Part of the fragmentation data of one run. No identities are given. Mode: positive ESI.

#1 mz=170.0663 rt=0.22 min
x=68.982 y=0.72
x=69.983 y=0.13
x=70.979 y=0.09
x=82.014 y=0.10
x=84.960 y=0.22
x=86.992 y=1.00
x=87.993 y=0.12
x=88.990 y=0.12
x=96.068 y=0.08
x=96.988 y=0.20
x=99.028 y=0.14
x=100.025 y=0.09
x=105.003 y=0.57
x=110.009 y=0.29
x=117.040 y=0.12
x=128.020 y=0.26
x=134.060 y=0.11
x=146.030 y=0.09

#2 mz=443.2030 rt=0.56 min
x=119.050 y=0.14
x=136.076 y=1.00
x=137.079 y=0.09
x=162.056 y=0.06
x=279.133 y=0.11

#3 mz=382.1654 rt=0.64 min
x=84.961 y=0.06
x=138.023 y=0.04
x=156.033 y=0.10
x=174.044 y=0.08
x=184.028 y=1.00
x=185.032 y=0.06
x=202.039 y=0.93
x=203.042 y=0.05
x=220.049 y=0.29
x=283.096 y=0.18
x=301.107 y=0.05

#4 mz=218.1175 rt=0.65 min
x=100.076 y=0.12
x=119.050 y=0.19
x=122.058 y=0.72
x=128.054 y=0.28
x=137.059 y=1.00
x=138.023 y=0.30
x=146.066 y=0.33
x=156.033 y=0.39
x=172.004 y=0.08
x=174.044 y=0.29
x=192.054 y=0.10

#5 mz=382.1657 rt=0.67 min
x=156.033 y=0.11
x=174.042 y=0.07
x=184.028 y=0.85
x=185.033 y=0.10
x=202.039 y=1.00
x=203.041 y=0.07
x=220.050 y=0.24
x=283.097 y=0.17

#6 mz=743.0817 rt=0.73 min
x=122.057 y=0.16
x=622.026 y=0.05
x=644.012 y=1.00
x=645.009 y=0.17

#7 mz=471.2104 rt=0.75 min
x=132.065 y=0.10
x=195.077 y=0.64
x=196.080 y=0.08
x=197.078 y=0.04
x=223.071 y=1.00
x=224.075 y=0.10
x=225.077 y=0.05
x=232.145 y=0.11
x=294.146 y=0.08
x=295.143 y=0.06
x=322.136 y=0.06

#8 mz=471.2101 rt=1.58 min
x=132.066 y=0.20
x=155.087 y=0.06
x=195.076 y=0.61
x=196.081 y=0.08
x=213.090 y=0.05
x=223.072 y=1.00
x=224.074 y=0.10
x=232.146 y=0.08
x=294.145 y=0.13
x=322.141 y=0.07

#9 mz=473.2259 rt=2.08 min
x=136.076 y=0.07
x=149.073 y=0.05
x=161.076 y=0.05
x=167.080 y=0.06
x=195.077 y=0.65
x=196.078 y=0.11
x=213.082 y=0.06
x=215.102 y=0.04
x=223.071 y=1.00
x=224.076 y=0.12
x=232.146 y=0.07
x=294.145 y=0.06
x=322.135 y=0.07

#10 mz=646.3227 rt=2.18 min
x=147.075 y=0.08
x=157.097 y=0.17
x=173.128 y=0.22
x=184.105 y=0.09
x=185.092 y=0.10
x=201.122 y=0.11
x=212.103 y=0.31
x=213.101 y=0.06
x=227.063 y=0.07
x=244.094 y=0.15
x=261.122 y=0.26
x=341.144 y=0.23
x=342.149 y=0.06
x=358.172 y=1.00
x=359.175 y=0.22
x=445.201 y=0.42
x=446.204 y=0.08
x=644.015 y=0.14

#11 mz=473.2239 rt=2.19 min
x=116.070 y=0.13
x=167.080 y=0.04
x=195.077 y=0.72
x=196.078 y=0.07
x=213.084 y=0.04
x=223.072 y=1.00
x=224.072 y=0.09
x=294.146 y=0.10
x=322.139 y=0.06

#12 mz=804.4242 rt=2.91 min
x=129.102 y=0.06
x=147.111 y=0.11
x=159.090 y=0.31
x=185.096 y=0.10
x=201.122 y=0.10
x=204.086 y=0.05
x=234.144 y=0.09
x=235.146 y=0.06
x=274.120 y=0.07
x=331.199 y=0.65
x=332.202 y=0.08
x=369.191 y=0.08
x=375.163 y=0.07
x=418.229 y=0.19
x=419.237 y=0.07
x=604.303 y=0.07
x=605.317 y=0.07
x=804.423 y=1.00

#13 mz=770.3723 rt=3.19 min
x=136.076 y=0.40
x=216.101 y=0.14
x=229.156 y=1.00
x=230.159 y=0.13
x=299.139 y=0.86
x=300.144 y=0.18
x=327.134 y=0.61
x=328.135 y=0.12
x=361.153 y=0.12
x=379.163 y=0.10
x=396.156 y=0.10
x=413.183 y=0.12
x=414.169 y=0.23
x=427.216 y=0.09
x=431.193 y=0.16
x=524.214 y=0.21
x=542.226 y=0.27
x=770.376 y=0.11

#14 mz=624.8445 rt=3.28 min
x=477.989 y=0.04
x=540.006 y=0.11
x=622.028 y=1.00
x=623.030 y=0.17

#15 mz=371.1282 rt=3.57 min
x=109.101 y=0.05
x=124.076 y=0.06
x=145.103 y=0.05
x=148.076 y=0.37
x=166.086 y=1.00
x=167.089 y=0.13
x=173.131 y=0.06

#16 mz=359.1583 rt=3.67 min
x=84.082 y=0.04
x=86.098 y=0.08
x=124.077 y=0.04
x=135.116 y=0.04
x=146.058 y=0.08
x=180.101 y=0.04
x=199.179 y=0.06
x=204.063 y=0.81
x=205.066 y=0.10
x=206.043 y=0.21
x=207.046 y=0.04
x=220.058 y=0.04
x=221.066 y=0.06
x=327.131 y=0.07
x=359.157 y=1.00

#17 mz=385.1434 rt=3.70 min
x=124.076 y=0.16
x=180.102 y=1.00
x=181.106 y=0.10
x=303.170 y=0.06

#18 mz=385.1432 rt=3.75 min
x=124.076 y=0.27
x=180.102 y=1.00
x=181.105 y=0.13
x=260.126 y=0.08
x=303.169 y=0.05

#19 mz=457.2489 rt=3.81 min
x=86.097 y=0.33
x=116.071 y=0.30
x=124.078 y=0.05
x=136.074 y=0.04
x=156.082 y=0.05
x=180.102 y=0.09
x=201.106 y=1.00
x=202.108 y=0.12
x=203.101 y=0.04
x=229.101 y=0.17
x=229.154 y=0.11
x=230.101 y=0.04

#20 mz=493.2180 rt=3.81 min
x=124.076 y=0.05
x=162.091 y=0.31
x=163.095 y=0.04
x=180.102 y=0.05
x=206.081 y=1.00
x=207.085 y=0.15
x=352.141 y=0.05

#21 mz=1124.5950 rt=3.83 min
x=215.139 y=0.74
x=216.141 y=0.10
x=425.276 y=0.57
x=426.283 y=0.12
x=584.233 y=0.18
x=601.259 y=0.11
x=665.291 y=0.14
x=666.275 y=0.14
x=672.331 y=0.12
x=682.317 y=0.11
x=683.299 y=0.71
x=684.302 y=0.18
x=700.327 y=1.00
x=701.332 y=0.34
x=893.437 y=0.12
x=910.462 y=0.46
x=911.460 y=0.15
x=1124.595 y=0.92

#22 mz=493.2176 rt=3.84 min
x=124.077 y=0.04
x=162.091 y=0.24
x=206.081 y=1.00
x=207.085 y=0.13
x=352.138 y=0.06

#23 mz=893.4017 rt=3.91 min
x=271.207 y=0.13
x=313.217 y=0.12
x=331.227 y=1.00
x=332.230 y=0.22
x=349.238 y=0.37
x=350.241 y=0.09

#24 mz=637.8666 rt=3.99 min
x=86.096 y=0.23
x=129.101 y=0.18
x=136.076 y=0.28
x=166.087 y=0.18
x=171.150 y=0.25
x=175.119 y=0.20
x=180.103 y=0.23
x=199.180 y=0.73
x=227.176 y=1.00
x=228.179 y=0.22
x=263.104 y=0.14
x=279.135 y=0.25
x=303.172 y=0.14
x=326.243 y=0.39
x=343.168 y=0.24
x=344.179 y=0.16
x=389.172 y=0.52
x=590.302 y=0.14

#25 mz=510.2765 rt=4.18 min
x=124.075 y=0.14
x=166.086 y=0.35
x=180.102 y=1.00
x=181.105 y=0.18
x=253.124 y=0.05
x=303.171 y=0.23
x=304.175 y=0.04
x=415.218 y=0.20
x=416.222 y=0.07
x=427.219 y=0.17
x=488.170 y=0.04

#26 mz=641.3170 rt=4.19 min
x=206.081 y=0.29
x=219.114 y=0.44
x=237.123 y=0.35
x=262.108 y=0.18
x=273.123 y=0.30
x=280.119 y=1.00
x=281.123 y=0.28
x=301.158 y=0.11
x=306.098 y=0.25
x=331.127 y=0.11
x=343.170 y=0.21
x=345.145 y=0.40
x=346.149 y=0.14
x=398.208 y=0.33
x=498.223 y=0.41
x=499.230 y=0.14
x=516.234 y=0.19
x=623.304 y=0.12

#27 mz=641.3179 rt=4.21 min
x=206.081 y=0.05
x=219.113 y=0.06
x=273.123 y=0.05
x=280.119 y=0.17
x=281.125 y=0.06
x=306.098 y=0.05
x=343.165 y=0.04
x=345.144 y=1.00
x=346.148 y=0.23
x=395.156 y=0.04
x=470.229 y=0.10
x=498.224 y=0.10
x=514.214 y=0.06
x=516.227 y=0.04
x=639.299 y=0.07

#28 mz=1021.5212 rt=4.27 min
x=343.166 y=0.16
x=467.240 y=0.04
x=591.319 y=1.00
x=592.322 y=0.37
x=593.323 y=0.07

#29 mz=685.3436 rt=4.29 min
x=180.103 y=0.34
x=240.124 y=0.42
x=271.146 y=0.37
x=301.155 y=0.29
x=303.134 y=0.26
x=317.150 y=0.28
x=321.142 y=0.50
x=364.139 y=0.29
x=437.189 y=0.31
x=498.227 y=0.35
x=510.221 y=0.27
x=528.234 y=0.72
x=529.234 y=0.34
x=542.250 y=0.85
x=560.260 y=1.00
x=561.261 y=0.36
x=617.300 y=0.55
x=618.299 y=0.27

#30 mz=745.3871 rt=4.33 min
x=86.096 y=0.08
x=120.081 y=0.08
x=147.116 y=0.09
x=187.146 y=0.09
x=217.132 y=0.06
x=244.097 y=0.07
x=250.122 y=0.07
x=303.176 y=0.09
x=385.170 y=0.10
x=460.262 y=0.08
x=620.371 y=0.10
x=621.364 y=0.07
x=709.339 y=0.09
x=709.382 y=0.07
x=727.379 y=0.19
x=728.390 y=0.09
x=743.289 y=0.06
x=745.388 y=1.00

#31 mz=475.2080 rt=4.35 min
x=180.102 y=0.16
x=202.084 y=0.04
x=269.132 y=0.09
x=273.163 y=0.05
x=283.149 y=0.08
x=285.164 y=0.07
x=301.155 y=1.00
x=302.158 y=0.20
x=303.168 y=0.05
x=329.149 y=0.62
x=330.153 y=0.21

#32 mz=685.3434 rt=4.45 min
x=236.092 y=0.51
x=240.123 y=0.30
x=271.142 y=0.87
x=289.154 y=0.52
x=305.150 y=0.38
x=321.142 y=0.35
x=329.154 y=0.38
x=364.141 y=1.00
x=445.165 y=0.30
x=498.226 y=0.49
x=499.229 y=0.32
x=528.235 y=0.82
x=529.237 y=0.42
x=542.250 y=0.45
x=560.262 y=0.60
x=561.262 y=0.31
x=563.227 y=0.45
x=617.291 y=0.81

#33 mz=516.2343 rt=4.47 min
x=243.148 y=0.06
x=257.129 y=0.08
x=285.124 y=0.06
x=301.155 y=1.00
x=302.159 y=0.23
x=303.133 y=0.10
x=328.142 y=0.16
x=329.150 y=0.25
x=330.150 y=0.05
x=355.264 y=0.09
x=371.164 y=0.07
x=401.174 y=0.15
x=413.172 y=0.10
x=429.165 y=0.46
x=430.169 y=0.13
x=431.182 y=0.17
x=462.270 y=0.06
x=516.234 y=0.45

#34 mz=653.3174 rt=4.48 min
x=164.070 y=0.48
x=222.078 y=0.77
x=236.091 y=0.32
x=289.154 y=0.31
x=299.139 y=0.36
x=301.154 y=1.00
x=414.183 y=0.40
x=464.219 y=0.30
x=468.212 y=0.79
x=498.224 y=0.40
x=528.232 y=0.96
x=529.238 y=0.34
x=530.249 y=0.87
x=531.236 y=0.67
x=587.285 y=0.34
x=605.297 y=0.60
x=623.306 y=0.67
x=624.307 y=0.33

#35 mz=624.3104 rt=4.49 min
x=540.006 y=0.11
x=622.029 y=1.00

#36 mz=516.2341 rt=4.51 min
x=124.076 y=0.10
x=142.938 y=0.30
x=180.101 y=0.10
x=243.151 y=0.10
x=257.131 y=0.25
x=273.162 y=0.11
x=288.151 y=0.12
x=301.156 y=1.00
x=302.159 y=0.20
x=328.143 y=0.24
x=329.150 y=0.20
x=355.260 y=0.10
x=401.172 y=0.12
x=413.173 y=0.12
x=429.165 y=0.43
x=431.178 y=0.18
x=462.263 y=0.11
x=516.235 y=0.36

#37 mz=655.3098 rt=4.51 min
x=124.076 y=0.30
x=182.080 y=0.31
x=222.074 y=0.29
x=299.140 y=0.30
x=301.155 y=0.84
x=305.150 y=0.30
x=407.180 y=0.24
x=431.180 y=0.31
x=445.162 y=0.51
x=466.197 y=0.29
x=468.215 y=1.00
x=498.221 y=0.25
x=500.240 y=0.23
x=528.233 y=0.38
x=530.250 y=0.64
x=531.255 y=0.25
x=605.294 y=0.43
x=623.306 y=0.58

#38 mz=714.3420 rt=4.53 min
x=126.022 y=0.03
x=202.051 y=0.02
x=227.143 y=0.02
x=335.239 y=0.08
x=336.241 y=0.03
x=460.254 y=0.06
x=461.256 y=0.03
x=552.226 y=0.02
x=571.322 y=0.04
x=589.332 y=0.17
x=590.332 y=0.08
x=661.299 y=0.03
x=678.328 y=0.04
x=679.330 y=0.03
x=696.337 y=0.16
x=697.338 y=0.07
x=698.329 y=0.03
x=714.345 y=1.00

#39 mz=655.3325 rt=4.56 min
x=299.141 y=0.25
x=301.155 y=0.59
x=305.150 y=0.31
x=407.181 y=0.38
x=414.178 y=0.30
x=466.198 y=0.25
x=468.212 y=1.00
x=469.217 y=0.24
x=482.227 y=0.22
x=498.225 y=0.23
x=500.234 y=0.36
x=530.250 y=0.78
x=531.252 y=0.25
x=587.286 y=0.40
x=605.298 y=0.60
x=606.297 y=0.21
x=623.307 y=0.87
x=624.311 y=0.38

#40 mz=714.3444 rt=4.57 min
x=180.101 y=0.05
x=215.138 y=0.04
x=227.144 y=0.04
x=286.176 y=0.04
x=303.172 y=0.04
x=335.238 y=0.17
x=336.236 y=0.03
x=339.132 y=0.04
x=419.195 y=0.04
x=460.257 y=0.05
x=553.308 y=0.04
x=589.332 y=0.20
x=590.336 y=0.07
x=678.324 y=0.08
x=696.332 y=0.13
x=697.341 y=0.04
x=711.293 y=0.04
x=714.345 y=1.00

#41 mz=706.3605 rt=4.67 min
x=180.102 y=0.06
x=289.156 y=0.05
x=291.115 y=0.04
x=301.153 y=0.04
x=303.173 y=0.07
x=338.121 y=0.05
x=363.122 y=0.07
x=429.167 y=0.17
x=430.166 y=0.07
x=431.185 y=0.04
x=458.208 y=1.00
x=459.213 y=0.39
x=460.208 y=0.06
x=568.232 y=0.05
x=582.285 y=0.10
x=639.300 y=0.06
x=704.299 y=0.11
x=706.359 y=0.57

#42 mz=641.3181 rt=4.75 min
x=124.076 y=0.10
x=162.091 y=0.23
x=180.102 y=0.78
x=206.081 y=1.00
x=207.086 y=0.14
x=208.098 y=0.22
x=280.118 y=0.17
x=293.150 y=0.10
x=301.154 y=0.24
x=303.170 y=0.34
x=308.113 y=0.55
x=309.116 y=0.09
x=393.163 y=0.11
x=398.207 y=0.40
x=399.210 y=0.12
x=429.166 y=0.33
x=431.180 y=0.12
x=517.220 y=0.28

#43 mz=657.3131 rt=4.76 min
x=180.101 y=1.00
x=181.103 y=0.17
x=193.133 y=0.18
x=299.137 y=0.14
x=301.156 y=0.17
x=303.171 y=0.67
x=304.173 y=0.15
x=308.112 y=0.56
x=414.203 y=0.38
x=429.169 y=0.22
x=431.179 y=0.18
x=454.195 y=0.20
x=468.216 y=0.33
x=472.207 y=0.21
x=532.229 y=0.28
x=533.235 y=0.19
x=637.287 y=0.23
x=655.297 y=0.15

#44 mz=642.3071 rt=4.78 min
x=124.075 y=0.08
x=162.091 y=0.26
x=180.102 y=0.50
x=206.081 y=1.00
x=207.085 y=0.13
x=280.117 y=0.09
x=301.156 y=0.14
x=303.170 y=0.25
x=308.113 y=0.61
x=309.117 y=0.10
x=329.151 y=0.07
x=398.207 y=0.22
x=429.165 y=0.17
x=431.183 y=0.09
x=498.214 y=0.09
x=514.213 y=0.08
x=517.219 y=0.22
x=518.221 y=0.07

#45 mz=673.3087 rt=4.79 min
x=124.076 y=0.08
x=180.102 y=1.00
x=181.106 y=0.17
x=206.081 y=0.20
x=280.115 y=0.10
x=301.155 y=0.15
x=303.169 y=0.54
x=304.174 y=0.09
x=306.099 y=0.08
x=308.112 y=0.17
x=329.149 y=0.08
x=398.210 y=0.10
x=429.167 y=0.13
x=430.198 y=0.22
x=431.184 y=0.17
x=445.163 y=0.07
x=488.199 y=0.15
x=548.223 y=0.18

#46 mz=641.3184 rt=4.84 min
x=124.075 y=0.12
x=180.102 y=1.00
x=181.105 y=0.14
x=206.082 y=0.33
x=217.119 y=0.46
x=245.129 y=0.10
x=280.120 y=0.12
x=301.156 y=0.41
x=303.170 y=0.62
x=308.113 y=0.65
x=393.168 y=0.12
x=398.209 y=0.45
x=431.182 y=0.12
x=456.214 y=0.15
x=507.227 y=0.16
x=516.234 y=0.19
x=638.347 y=0.21
x=639.353 y=0.10

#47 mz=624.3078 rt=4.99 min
x=301.155 y=0.04
x=468.213 y=0.07
x=540.006 y=0.11
x=622.029 y=1.00

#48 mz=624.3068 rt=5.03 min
x=477.989 y=0.04
x=540.006 y=0.12
x=558.016 y=0.04
x=622.028 y=1.00

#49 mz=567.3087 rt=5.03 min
x=343.127 y=0.11
x=411.224 y=0.30
x=427.191 y=0.25
x=429.228 y=0.22
x=440.216 y=0.14
x=445.206 y=0.45
x=447.241 y=0.61
x=448.245 y=0.26
x=463.212 y=0.29
x=509.186 y=0.44
x=510.191 y=0.12
x=527.198 y=1.00
x=528.203 y=0.17
x=543.170 y=0.19
x=545.209 y=0.21
x=549.179 y=0.19
x=564.353 y=0.12
x=565.354 y=0.18

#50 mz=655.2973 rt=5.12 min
x=271.145 y=0.11
x=287.141 y=0.06
x=299.139 y=0.06
x=301.156 y=1.00
x=302.157 y=0.25
x=327.138 y=0.06
x=371.158 y=0.06
x=394.180 y=0.10
x=413.172 y=0.14
x=414.178 y=0.07
x=431.181 y=0.33
x=432.186 y=0.13
x=445.164 y=0.05
x=454.200 y=0.40
x=455.194 y=0.11
x=456.210 y=0.05
x=538.248 y=0.09
x=539.254 y=0.06

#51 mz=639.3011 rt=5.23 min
x=271.145 y=0.04
x=273.124 y=0.05
x=289.155 y=0.05
x=301.155 y=1.00
x=302.159 y=0.25
x=323.160 y=0.04
x=371.158 y=0.04
x=413.172 y=0.10
x=431.181 y=0.50
x=432.184 y=0.11
x=639.300 y=0.06

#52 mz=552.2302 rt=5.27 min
x=175.149 y=0.07
x=201.165 y=0.07
x=355.264 y=0.07
x=395.227 y=0.80
x=396.229 y=0.22
x=413.237 y=0.91
x=414.242 y=0.22
x=431.248 y=0.40
x=432.250 y=0.08
x=449.256 y=0.05
x=493.193 y=1.00
x=494.194 y=0.28
x=495.196 y=0.14
x=511.203 y=0.87
x=512.209 y=0.28
x=513.203 y=0.06
x=529.215 y=0.39
x=530.216 y=0.12

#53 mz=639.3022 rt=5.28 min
x=180.102 y=0.49
x=289.153 y=0.08
x=301.155 y=1.00
x=302.158 y=0.28
x=303.170 y=0.30
x=304.174 y=0.09
x=371.161 y=0.08
x=394.177 y=0.13
x=413.171 y=0.16
x=429.165 y=0.31
x=431.182 y=0.49
x=432.186 y=0.12
x=454.206 y=0.07
x=455.179 y=0.25
x=516.232 y=0.13
x=619.280 y=0.16
x=637.278 y=0.08
x=639.298 y=0.13

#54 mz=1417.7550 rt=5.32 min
x=339.268 y=0.05
x=357.279 y=1.00
x=358.283 y=0.26
x=375.290 y=0.23
x=376.292 y=0.06
x=749.570 y=0.04
x=767.583 y=0.07
x=847.538 y=0.04
x=865.548 y=0.05

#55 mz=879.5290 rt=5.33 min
x=335.237 y=0.05
x=339.269 y=0.08
x=353.248 y=0.22
x=354.252 y=0.06
x=355.263 y=0.20
x=356.268 y=0.07
x=357.279 y=0.91
x=358.282 y=0.24
x=371.258 y=1.00
x=372.262 y=0.26
x=373.273 y=0.24
x=374.276 y=0.06
x=389.268 y=0.06

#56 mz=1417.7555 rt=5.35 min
x=339.269 y=0.05
x=357.279 y=1.00
x=358.283 y=0.24
x=375.290 y=0.22
x=376.293 y=0.06
x=767.581 y=0.07
x=847.538 y=0.04
x=865.551 y=0.05

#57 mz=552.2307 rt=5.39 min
x=147.117 y=0.05
x=357.279 y=0.07
x=395.225 y=0.85
x=396.228 y=0.19
x=413.237 y=1.00
x=414.241 y=0.24
x=431.246 y=0.37
x=432.254 y=0.08
x=493.192 y=0.69
x=494.194 y=0.17
x=495.199 y=0.08
x=511.204 y=0.99
x=512.204 y=0.36
x=513.206 y=0.08
x=529.214 y=0.77
x=530.219 y=0.23
x=531.216 y=0.09
x=547.223 y=0.16

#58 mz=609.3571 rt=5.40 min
x=301.219 y=0.14
x=353.248 y=0.27
x=354.255 y=0.08
x=385.218 y=0.10
x=411.202 y=0.10
x=413.233 y=0.08
x=431.245 y=0.09
x=469.263 y=0.07
x=493.192 y=0.10
x=511.202 y=0.18
x=512.209 y=0.07
x=529.214 y=0.20
x=547.225 y=0.08
x=573.337 y=0.35
x=574.336 y=0.08
x=591.349 y=0.36
x=592.348 y=0.12
x=609.356 y=1.00

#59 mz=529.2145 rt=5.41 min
x=165.090 y=0.97
x=245.048 y=0.59
x=246.049 y=0.43
x=339.262 y=0.47
x=357.276 y=0.60
x=373.197 y=0.36
x=395.230 y=0.70
x=411.205 y=0.84
x=412.203 y=0.53
x=413.240 y=0.83
x=429.213 y=0.86
x=431.248 y=0.66
x=431.282 y=0.37
x=447.221 y=0.46
x=493.189 y=1.00
x=512.208 y=0.38
x=527.326 y=0.44
x=529.216 y=0.77

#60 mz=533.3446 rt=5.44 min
x=397.265 y=0.01
x=411.222 y=0.02
x=429.230 y=0.03
x=438.356 y=0.04
x=447.242 y=0.04
x=465.255 y=0.03
x=513.326 y=0.01
x=531.330 y=0.34
x=533.346 y=1.00

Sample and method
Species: Acinonyx jubatus
Instrument: maXis
Run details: method: C18 positive ESI maXis; health: healthy; treatment: diet change to new meat diet; material: feces
Project: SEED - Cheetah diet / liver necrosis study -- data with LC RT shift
